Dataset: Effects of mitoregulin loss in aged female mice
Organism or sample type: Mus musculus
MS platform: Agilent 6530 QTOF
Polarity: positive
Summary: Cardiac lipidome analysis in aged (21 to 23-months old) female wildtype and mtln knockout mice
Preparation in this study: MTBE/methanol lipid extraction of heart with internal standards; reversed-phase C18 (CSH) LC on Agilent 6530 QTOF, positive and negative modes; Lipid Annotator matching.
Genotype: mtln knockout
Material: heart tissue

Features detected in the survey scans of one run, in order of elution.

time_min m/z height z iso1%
1.18 650.289 1.2e4 1 46
1.18 362.227 3.9e3 - -
1.18 709.307 2.1e3 - -
1.18 590.381 1.7e3 - -
1.19 474.283 1.3e4 - -
1.19 462.273 8.3e3 - -
1.19 656.292 4.7e3 - -
1.19 528.287 4.1e3 - -
1.19 241.100 1.8e3 - -
1.20 127.039 4.0e3 - -
1.20 633.301 2.4e3 - -
1.20 576.290 2.3e3 - -
1.22 515.320 1.8e4 - -
1.22 1140.641 7.1e3 1 65
1.22 368.280 6.5e3 1 26
1.23 530.343 3.5e3 - -
1.23 372.290 2.6e3 - -
1.23 145.049 2.2e3 - -
1.23 147.065 2.1e3 - -
1.24 483.250 6.2e3 1 32
1.24 367.104 4.5e3 - -
1.24 1334.891 3.2e3 1 86
1.24 580.358 2.5e3 - -
1.24 269.111 2.4e3 - -
1.24 531.279 2.3e3 - -
1.24 896.574 1.7e3 - -
1.25 135.080 2.0e4 1 11
1.25 532.321 1.2e4 1 26
1.25 279.123 5.1e3 - -
1.25 664.327 4.8e3 1 51
1.25 1079.709 4.0e3 1 64
1.25 299.200 1.9e3 - -
1.25 285.290 1.7e3 - -
1.26 250.118 2.2e4 1 17
1.26 344.277 1.4e4 1 24
1.26 835.424 3.2e3 1 57
1.26 375.253 2.2e3 - -
1.26 431.966 1.7e3 - -
1.28 459.250 1.3e4 - -
1.28 332.873 7.2e3 3 65
1.28 854.410 6.4e3 1 24
1.28 476.269 6.4e3 1 33
1.28 374.260 4.6e3 - -
1.28 475.289 4.3e3 - -
1.28 1309.787 4.2e3 1 77
1.28 663.410 3.7e3 - -
1.28 436.251 3.4e3 - -
1.28 251.127 3.4e3 - -
1.28 212.151 2.3e3 - -
1.28 170.056 1.9e3 - -
1.29 894.568 5.9e3 1 52
1.29 486.287 2.8e3 - -
1.29 256.223 2.7e3 - -
1.30 797.506 1.0e4 - -
1.30 447.789 6.2e3 - -
1.30 283.166 3.2e3 - -
1.30 681.356 1.9e3 - -
1.31 796.989 1.0e4 1 54
1.31 288.289 7.9e3 1 20
1.31 677.417 1.9e3 - -
1.31 388.302 1.8e3 - -
1.31 819.502 1.7e3 - -
1.32 532.665 2.2e3 - -
1.32 727.434 2.1e3 - -
1.32 557.860 1.8e3 2 92
1.33 531.662 1.2e4 3 98
1.33 409.342 4.5e3 1 33
1.33 398.999 1.9e3 - -
1.35 375.768 2.0e4 2 49
1.35 661.387 2.4e3 - -
1.35 356.342 1.9e3 - -
1.35 774.978 1.7e3 2 96
1.35 250.847 1.7e3 - -
1.36 750.526 2.7e3 1 57
1.36 402.228 2.0e3 - -
1.37 1448.923 6.8e3 1 87
1.37 385.203 2.3e3 - -
1.37 930.544 2.1e3 1 57
1.38 465.778 4.4e3 2 61
1.38 263.173 2.4e3 - -
1.38 334.984 2.0e3 - -
1.38 263.508 2.0e3 - -
1.38 345.224 1.9e3 - -
1.39 446.257 2.2e4 1 31
1.39 446.301 1.6e4 - -
1.39 647.369 1.1e4 1 36
1.39 498.991 3.8e3 - -
1.39 283.162 3.4e3 - -
1.39 743.454 3.0e3 1 71
1.39 331.216 2.9e3 - -
1.39 541.856 2.2e3 - -
1.39 443.208 1.8e3 - -
1.39 420.280 1.7e3 - -
1.41 468.973 1.4e4 3 85
1.41 702.955 1.3e4 2 87
1.41 429.228 1.1e4 - -
1.41 371.743 8.4e3 2 63
1.41 372.740 4.2e3 2 47
1.41 742.476 4.1e3 - -
1.41 223.115 3.0e3 - -
1.41 421.227 2.2e3 - -
1.42 363.242 1.0e4 2 22
1.42 363.490 4.6e3 - -
1.42 262.840 4.4e3 - -
1.42 353.755 3.2e3 2 56
1.42 324.189 3.1e3 - -
1.42 469.978 2.3e3 - -
1.42 243.684 2.2e3 - -
1.42 676.424 1.9e3 - -
1.42 727.446 1.9e3 - -
1.42 335.132 1.8e3 - -
1.43 484.986 4.2e3 - -
1.43 352.234 2.4e3 - -
1.43 351.977 2.1e3 - -
1.43 196.127 1.9e3 - -
1.44 245.110 1.5e4 - -
1.44 484.652 1.2e4 - -
1.44 632.878 1.1e4 2 87
1.44 457.223 5.6e3 - -
1.44 910.563 5.1e3 - -
1.44 544.327 3.4e3 1 45
1.44 256.177 3.0e3 - -
1.44 600.263 3.0e3 1 40
1.44 830.528 2.4e3 1 53
1.44 352.237 2.2e3 - -
1.44 358.271 2.0e3 - -
1.44 365.920 1.9e3 - -
1.44 422.592 1.8e3 - -
1.45 362.988 1.2e4 - -
1.45 469.642 6.6e3 - -
1.45 558.351 2.3e3 - -
1.45 345.233 2.2e3 - -
1.45 381.220 2.2e3 - -
1.47 755.469 2.5e4 1 44
1.47 378.239 9.1e3 2 44
1.47 478.221 3.8e3 - -
1.47 414.321 3.5e3 - -
1.47 596.404 3.5e3 2 67
1.47 534.834 3.3e3 2 65
1.47 314.199 3.2e3 - -
1.47 612.884 1.9e3 - -
1.47 574.874 1.8e3 - -
1.47 422.252 1.7e3 - -
1.48 911.567 2.9e3 - -
1.48 574.362 2.8e3 - -
1.48 616.347 2.6e3 1 48
1.48 457.288 2.5e3 - -
1.48 363.741 1.9e3 - -
1.48 529.257 1.7e3 - -
1.49 298.201 1.1e4 1 22
1.49 475.279 9.9e3 3 49
1.49 403.270 7.3e3 3 72
1.49 444.256 2.5e3 - -
1.49 1207.793 2.0e3 1 80
1.49 486.328 1.8e3 - -
1.49 527.837 1.7e3 - -
1.50 604.402 2.1e4 2 75
1.50 423.357 1.1e4 1 31
1.50 498.313 9.8e3 - -
1.50 431.295 6.4e3 - -
1.50 420.292 1.7e3 - -
1.51 497.797 1.1e4 - -
1.51 994.585 9.5e3 1 60
1.51 445.336 3.4e3 - -
1.51 582.386 3.2e3 2 69
1.52 283.170 3.5e3 - -
1.52 265.079 3.2e3 - -
1.52 352.318 1.9e3 - -
1.54 812.423 7.8e3 1 46
1.54 460.982 2.2e3 - -
1.55 456.290 4.8e3 - -
1.55 458.227 3.4e3 - -
1.57 339.154 2.5e3 - -
1.57 542.335 2.4e3 - -
1.58 356.348 2.2e3 - -
1.60 266.150 1.2e4 1 17
1.60 455.787 8.7e3 - -
1.60 440.336 5.9e3 - -
1.60 588.714 3.2e3 - -
1.60 590.379 3.1e3 2 55
1.60 441.308 2.8e3 - -
1.60 242.284 1.8e3 - -
1.60 210.087 1.8e3 - -
1.61 313.083 2.7e3 - -
1.61 713.920 2.6e3 - -
1.61 475.947 2.1e3 - -
1.63 712.415 1.6e4 2 85
1.63 593.051 3.2e3 - -
1.64 881.562 2.2e3 2 85
1.65 588.044 5.3e3 3 104
1.65 441.537 2.2e3 - -
1.65 385.202 2.2e3 - -
1.65 727.433 1.9e3 - -
1.67 589.377 4.7e3 2 58
1.67 607.369 4.4e3 2 74
1.67 803.997 4.0e3 2 94
1.68 251.128 2.8e3 - -
1.68 537.003 2.0e3 - -
1.68 388.258 1.7e3 - -
1.69 470.302 2.5e3 - -
